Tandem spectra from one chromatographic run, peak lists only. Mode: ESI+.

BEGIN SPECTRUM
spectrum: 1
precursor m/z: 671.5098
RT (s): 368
671.516 257
669.521 999
668.780 68
668.583 59
668.449 139
668.015 52
667.793 204
655.500 75
654.504 140
653.491 172
651.497 68
601.494 55
511.400 213
508.415 97
507.418 79
483.405 88
429.403 58
424.362 117
423.362 82
387.238 280
369.228 174
359.246 51
342.311 57
341.302 55
340.233 75
339.233 78
267.269 93
245.143 76
224.162 51
205.117 54
195.151 62
189.119 110
176.788 55
175.137 61
137.105 55
108.080 83
END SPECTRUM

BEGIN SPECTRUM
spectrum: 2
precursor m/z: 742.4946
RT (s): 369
742.492 999
740.581 122
740.521 65
740.012 83
739.574 300
739.409 41
735.481 46
731.484 43
680.490 49
679.468 56
662.462 68
661.462 38
505.332 66
447.295 36
445.278 39
389.258 42
387.240 46
359.032 40
356.068 38
331.217 49
302.208 36
300.058 41
299.065 63
270.701 43
261.127 37
243.159 57
233.173 65
229.143 85
215.144 102
206.138 68
185.114 58
177.119 47
175.131 156
157.119 64
157.096 70
117.087 71
END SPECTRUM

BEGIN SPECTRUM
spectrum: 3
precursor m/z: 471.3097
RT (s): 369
471.311 999
469.366 92
468.432 42
468.393 45
451.214 47
436.466 52
435.248 74
430.373 45
428.360 57
422.126 79
388.812 54
387.164 42
333.097 52
327.257 54
265.017 69
236.994 40
223.066 45
219.203 57
217.095 57
215.149 114
212.175 59
209.075 67
198.088 42
183.102 47
169.078 45
165.088 82
155.126 57
152.132 64
125.089 57
97.099 57
END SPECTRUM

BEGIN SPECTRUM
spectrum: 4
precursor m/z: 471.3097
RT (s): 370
471.311 999
469.394 80
469.354 134
468.371 70
468.314 68
468.191 56
463.239 70
454.317 51
451.085 53
443.200 53
427.351 46
411.360 83
409.979 70
407.304 75
389.262 49
363.796 63
355.272 46
340.192 68
339.098 56
309.313 61
302.097 68
295.113 56
289.061 70
263.040 51
261.103 75
221.101 44
191.178 70
184.984 51
182.199 49
159.022 66
153.085 49
150.062 83
121.098 58
109.092 66
97.097 66
89.052 56
END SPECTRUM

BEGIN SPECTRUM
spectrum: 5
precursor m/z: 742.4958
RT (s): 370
742.495 999
740.571 322
740.039 62
739.566 487
739.479 53
738.556 149
737.515 70
586.019 53
585.332 70
512.285 55
505.335 57
447.313 79
445.315 57
433.299 151
425.384 51
389.250 98
371.262 75
367.268 53
342.215 51
337.101 53
331.237 51
325.198 118
300.158 53
300.057 63
299.058 79
281.052 63
262.192 62
252.982 55
239.092 106
214.140 53
181.109 51
175.130 65
149.139 74
138.109 69
121.098 58
81.026 69
END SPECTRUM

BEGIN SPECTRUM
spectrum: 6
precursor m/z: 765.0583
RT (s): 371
763.535 129
762.592 91
762.545 130
761.549 64
761.494 80
611.432 55
602.333 64
425.309 122
421.383 55
407.276 55
389.248 93
349.257 81
295.155 71
292.225 59
291.217 337
262.193 233
248.104 56
233.174 672
229.001 55
224.167 113
215.163 97
204.155 116
186.127 78
175.130 649
166.125 87
159.137 74
157.122 216
146.107 107
137.104 330
133.086 54
117.087 999
115.071 363
108.082 472
101.090 70
99.075 123
87.037 54
END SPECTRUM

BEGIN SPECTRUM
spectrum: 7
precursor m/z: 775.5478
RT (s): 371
773.546 236
772.601 245
771.591 270
737.500 282
680.463 250
679.456 459
621.416 449
563.378 243
525.856 292
525.357 238
505.335 496
496.328 366
467.814 356
467.310 363
447.291 579
445.282 245
438.296 331
409.263 243
389.263 388
302.710 258
302.207 408
291.214 380
286.859 270
273.186 903
267.175 400
247.830 393
244.165 999
215.142 626
186.124 714
185.116 275
175.134 503
157.102 466
117.088 825
115.074 334
101.091 518
99.077 469
END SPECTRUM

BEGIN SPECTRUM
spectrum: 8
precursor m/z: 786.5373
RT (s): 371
786.539 999
784.940 15
784.872 59
784.597 55
784.535 132
784.206 164
784.051 31
783.871 364
783.542 270
783.029 14
782.631 23
747.535 18
737.502 16
677.444 14
576.341 15
570.511 19
545.365 13
526.251 14
505.335 13
447.299 22
366.134 24
365.135 92
311.732 15
308.183 14
302.199 17
273.187 20
241.140 20
235.154 26
233.171 18
227.150 15
215.145 24
206.145 16
186.121 24
181.083 18
175.131 18
166.126 14
END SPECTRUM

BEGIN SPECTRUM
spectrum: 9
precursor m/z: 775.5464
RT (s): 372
773.573 160
772.538 152
738.510 237
737.504 163
679.457 346
622.418 206
621.415 419
583.399 162
563.372 373
525.349 140
505.336 233
447.294 306
438.284 300
389.250 272
360.253 190
331.225 218
313.202 152
302.207 513
273.186 570
267.178 144
264.185 139
244.166 878
235.160 156
233.174 290
215.143 638
186.123 999
185.115 257
175.130 559
159.136 155
157.118 339
157.105 195
117.087 659
101.092 198
99.075 510
87.039 237
81.025 319
END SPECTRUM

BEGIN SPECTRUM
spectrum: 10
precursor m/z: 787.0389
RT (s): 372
787.040 999
785.529 141
785.210 15
785.080 16
784.872 55
784.550 135
784.207 198
784.065 34
783.872 254
783.588 64
783.536 159
782.884 11
679.465 19
663.464 12
621.404 16
619.478 12
570.519 18
505.335 18
447.300 16
421.343 11
389.775 17
366.138 26
365.134 68
313.193 14
281.108 11
273.194 17
244.160 27
229.161 15
215.147 29
175.131 13
166.128 27
145.047 11
137.102 12
117.082 24
87.042 19
81.025 12
END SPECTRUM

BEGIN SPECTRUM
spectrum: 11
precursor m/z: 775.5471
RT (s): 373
775.547 203
772.537 147
737.495 295
679.458 298
621.417 358
564.381 263
563.379 422
561.356 143
506.334 175
505.333 462
447.293 558
389.253 447
387.237 151
360.252 292
331.229 463
302.711 254
302.209 563
291.218 207
273.185 567
272.178 188
264.181 229
244.165 659
233.173 254
215.145 999
214.134 213
186.123 959
185.116 208
175.131 486
157.117 267
157.101 305
117.086 713
115.072 253
101.093 206
99.076 368
87.039 312
81.027 202
END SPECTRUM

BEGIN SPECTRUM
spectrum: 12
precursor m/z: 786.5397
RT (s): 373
786.539 999
784.871 11
784.542 70
784.206 94
784.055 50
783.979 11
783.872 155
783.590 50
783.540 76
783.191 9
750.584 10
737.507 13
679.459 13
622.425 9
621.416 11
617.477 9
588.527 10
563.377 10
505.351 13
447.299 12
389.243 9
365.137 26
360.255 11
331.228 9
313.204 9
273.183 10
244.162 12
233.174 9
215.145 9
186.124 12
175.135 22
166.132 9
157.120 10
117.086 20
108.083 9
81.025 9
END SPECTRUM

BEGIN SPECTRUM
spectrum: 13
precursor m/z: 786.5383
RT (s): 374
786.538 999
784.876 29
784.554 78
784.205 85
784.061 53
783.873 120
783.542 112
783.453 7
783.059 7
782.524 8
766.591 7
737.500 7
679.466 11
621.427 9
605.550 7
604.534 10
563.376 10
533.394 7
506.333 6
487.333 6
447.291 13
389.262 9
366.142 7
365.132 15
331.224 7
244.167 20
233.174 10
215.142 14
206.140 9
186.121 13
175.134 8
117.088 7
108.086 7
101.091 8
END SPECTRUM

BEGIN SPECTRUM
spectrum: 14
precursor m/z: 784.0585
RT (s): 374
784.060 999
782.547 857
781.882 274
781.617 627
781.516 269
772.628 240
737.502 456
604.530 299
586.524 279
505.346 446
449.293 230
447.294 470
404.342 230
389.252 573
366.139 343
365.132 691
349.263 338
302.212 666
291.213 230
244.174 245
233.169 402
215.147 367
206.138 274
186.122 828
175.131 583
117.088 945
115.072 441
108.083 294
99.076 260
END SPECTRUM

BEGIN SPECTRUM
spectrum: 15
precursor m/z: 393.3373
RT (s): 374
393.335 999
391.326 64
391.190 108
368.202 68
353.036 81
350.081 68
348.173 78
323.253 230
310.243 64
310.145 78
309.220 98
267.191 129
255.208 64
241.162 68
239.163 244
229.218 68
228.117 64
227.266 88
225.147 132
211.131 81
207.077 71
197.117 75
193.198 108
188.152 71
165.091 68
159.114 68
157.103 78
149.055 64
149.015 139
147.113 88
133.097 203
127.035 227
121.087 105
119.073 81
115.055 81
83.043 112
END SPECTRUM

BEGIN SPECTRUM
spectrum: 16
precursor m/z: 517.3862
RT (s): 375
517.387 999
515.818 19
515.530 64
515.437 22
515.386 61
515.353 51
514.533 56
514.417 22
513.377 20
477.706 20
473.405 27
425.334 19
409.201 21
389.251 43
376.361 19
360.014 18
347.183 24
319.182 30
319.121 22
313.200 19
301.061 23
273.165 18
234.119 62
233.114 393
217.099 21
211.126 32
204.177 28
195.138 19
177.119 19
173.079 23
137.091 20
117.087 20
108.082 24
101.064 17
99.073 23
89.052 20
END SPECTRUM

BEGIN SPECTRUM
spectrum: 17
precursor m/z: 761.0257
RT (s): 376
757.559 172
599.545 97
599.435 108
598.538 89
541.393 87
483.366 135
467.326 75
425.312 94
367.267 198
349.260 164
320.238 99
292.220 94
291.718 122
291.215 530
289.202 88
273.191 118
262.200 117
233.175 903
231.163 93
229.141 116
204.152 461
195.148 174
175.132 999
173.115 96
166.127 485
158.124 106
157.122 256
137.104 472
118.091 97
117.088 830
115.072 499
108.082 551
101.092 238
99.075 234
87.038 212
81.026 115
END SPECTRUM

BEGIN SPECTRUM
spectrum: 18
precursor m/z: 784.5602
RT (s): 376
784.549 999
782.604 206
782.548 102
782.214 151
782.075 100
781.619 148
781.559 222
775.544 84
679.469 151
641.429 80
622.414 120
621.419 146
617.482 113
505.337 177
497.330 93
447.292 213
389.259 126
366.135 82
365.144 150
291.213 86
273.193 133
244.163 266
233.177 235
231.158 93
229.001 87
215.146 100
175.129 111
117.087 188
87.039 89
END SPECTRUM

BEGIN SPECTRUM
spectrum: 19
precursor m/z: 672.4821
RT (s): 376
670.521 721
669.519 999
669.091 102
666.590 89
563.374 104
509.412 135
507.413 224
505.342 127
447.291 135
411.353 89
393.370 94
389.256 92
385.239 104
367.157 97
339.225 107
337.243 125
277.143 102
273.189 89
255.143 115
246.169 89
233.176 237
217.107 102
215.146 275
214.138 143
205.192 171
204.151 166
175.133 362
166.125 104
157.120 265
137.106 237
117.088 555
116.072 92
115.071 173
108.082 502
99.077 349
81.027 117
END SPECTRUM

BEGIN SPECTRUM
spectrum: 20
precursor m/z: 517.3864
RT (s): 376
517.384 999
515.539 161
515.391 272
515.358 143
514.523 136
505.331 158
478.828 122
469.419 79
466.842 82
460.476 82
457.016 132
444.309 72
411.269 115
377.222 97
365.192 72
364.257 86
285.251 90
279.269 82
235.129 311
234.116 72
233.116 333
206.204 107
189.098 68
186.122 107
171.138 93
167.099 93
166.129 129
143.013 72
133.084 100
117.089 107
115.074 125
108.083 297
101.071 86
95.081 86
94.063 79
87.038 72
END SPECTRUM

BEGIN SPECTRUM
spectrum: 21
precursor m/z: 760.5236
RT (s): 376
759.011 56
757.576 99
599.443 56
598.547 97
541.393 76
425.320 135
417.246 85
407.300 75
367.267 62
349.258 77
321.241 60
320.239 104
291.217 261
287.186 107
262.195 254
253.189 113
251.184 78
233.174 698
229.141 148
224.168 81
204.153 372
200.120 223
195.146 126
176.134 60
175.132 999
173.111 74
166.127 232
159.133 93
157.119 239
137.103 501
117.088 790
115.072 364
108.082 439
101.092 184
99.079 94
87.039 152
END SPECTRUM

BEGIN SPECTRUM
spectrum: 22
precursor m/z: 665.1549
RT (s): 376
663.515 999
663.479 693
663.379 95
662.490 161
662.431 88
662.378 86
661.464 101
649.515 79
495.294 79
495.263 163
425.317 79
391.315 150
379.207 82
367.269 95
366.139 79
337.109 106
325.199 148
291.214 90
291.192 90
233.174 417
209.085 75
204.155 170
195.150 99
185.155 86
175.130 468
173.080 119
166.124 112
157.115 141
137.105 249
117.088 457
115.070 176
108.082 298
108.046 143
101.093 203
99.078 148
81.064 93
END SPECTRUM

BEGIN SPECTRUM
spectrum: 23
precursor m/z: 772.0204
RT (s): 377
772.016 999
770.515 149
769.674 275
769.564 176
737.502 221
680.465 149
679.461 250
621.417 414
563.375 460
561.367 136
505.334 202
487.325 217
447.291 292
389.251 338
371.247 163
331.218 143
302.205 140
293.200 166
291.224 149
273.187 270
244.167 451
235.167 126
233.173 367
224.172 143
215.143 445
206.136 188
186.122 503
185.114 179
175.131 601
157.103 185
117.087 719
115.072 331
108.083 192
99.077 294
87.039 150
81.026 181
END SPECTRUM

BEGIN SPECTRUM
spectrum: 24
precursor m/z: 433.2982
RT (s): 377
433.300 999
431.376 47
431.272 53
431.145 51
417.369 58
414.385 85
413.376 355
394.357 92
351.186 107
322.148 47
306.138 47
298.101 54
297.116 60
287.098 62
283.090 69
281.102 161
269.089 118
268.077 56
267.089 208
230.984 79
228.999 190
225.081 49
214.995 160
214.005 195
213.005 188
210.991 105
197.010 193
195.994 58
194.996 201
182.997 56
180.985 126
179.001 154
178.958 53
176.978 60
155.104 45
151.027 56
END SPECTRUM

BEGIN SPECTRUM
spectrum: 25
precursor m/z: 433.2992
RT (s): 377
433.298 999
431.295 40
413.377 79
412.358 68
351.191 52
350.210 41
330.320 35
301.096 38
284.093 37
281.103 206
267.093 149
265.078 38
263.234 61
237.163 35
231.993 33
228.999 145
214.987 55
214.004 75
213.007 212
199.006 59
198.987 89
198.005 33
197.009 176
196.965 59
195.996 59
194.994 172
182.988 37
180.982 64
180.000 74
178.999 150
177.138 60
164.986 101
163.110 33
149.051 44
149.023 67
85.094 38
END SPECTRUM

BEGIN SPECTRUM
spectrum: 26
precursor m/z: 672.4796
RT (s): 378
670.528 660
669.524 999
669.456 150
572.396 97
563.384 240
542.373 102
507.407 251
505.330 118
447.294 178
426.379 145
425.380 388
417.235 102
411.374 125
389.252 175
347.246 95
339.226 238
273.182 201
264.181 164
244.169 120
235.160 108
227.127 92
225.175 111
216.148 95
215.147 376
206.136 99
205.194 143
186.127 125
175.133 461
166.126 145
157.122 120
157.099 92
137.103 450
117.089 759
115.074 173
108.083 441
99.075 240
END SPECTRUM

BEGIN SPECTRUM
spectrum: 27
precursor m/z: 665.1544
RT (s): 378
663.520 503
663.455 768
662.503 208
648.649 90
608.395 139
607.402 139
551.326 177
494.348 170
493.355 134
447.273 87
425.318 108
425.293 85
407.290 110
397.377 103
372.120 87
367.264 87
365.143 85
353.199 92
349.256 247
325.201 154
323.099 90
291.227 164
236.180 92
234.181 195
233.173 791
204.155 167
175.132 776
173.122 244
167.104 90
167.063 87
166.128 116
157.122 175
137.105 596
117.087 999
115.071 262
99.076 241
END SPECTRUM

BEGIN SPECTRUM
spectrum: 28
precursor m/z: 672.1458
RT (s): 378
670.521 999
669.522 818
668.501 144
563.380 150
554.875 112
541.403 109
508.421 193
507.420 268
483.373 187
447.297 207
425.387 202
389.251 138
360.254 115
339.227 392
279.241 107
273.192 305
254.185 155
243.157 109
233.178 377
224.168 207
215.146 415
206.137 225
200.078 124
197.116 121
195.148 449
186.125 346
175.131 478
166.128 386
157.122 132
137.104 504
118.091 138
117.090 466
115.068 277
108.081 130
101.091 138
99.078 199
END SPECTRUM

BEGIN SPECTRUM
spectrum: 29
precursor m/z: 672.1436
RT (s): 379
670.530 430
670.475 139
669.522 999
669.370 85
669.332 100
668.533 139
563.375 86
541.396 91
508.426 89
507.410 120
456.318 107
447.296 104
411.359 124
389.252 152
339.230 162
298.879 95
291.215 104
273.192 136
244.165 169
243.159 95
233.176 189
224.169 162
215.151 252
196.134 106
195.805 290
186.121 143
175.130 488
166.128 270
157.122 153
137.104 331
117.087 363
115.070 131
108.084 285
101.090 126
99.075 161
81.026 104
END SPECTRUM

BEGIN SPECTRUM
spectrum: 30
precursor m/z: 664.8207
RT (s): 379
662.462 97
661.495 199
661.417 97
661.374 72
657.473 78
551.334 99
507.412 119
495.271 119
493.345 111
484.349 90
437.317 72
425.317 117
378.277 74
367.259 70
365.128 78
349.232 84
320.239 95
291.215 74
271.192 76
262.194 117
234.180 232
233.174 574
199.175 68
195.147 97
176.142 92
175.131 633
166.127 173
157.124 166
137.104 380
118.093 152
117.088 999
115.071 253
108.083 386
101.089 76
99.076 171
81.064 68
END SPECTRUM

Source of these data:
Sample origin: Homo sapiens
Instrument: maXis
Clinical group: healthy
Material: skin
Title: DrugMetabolism
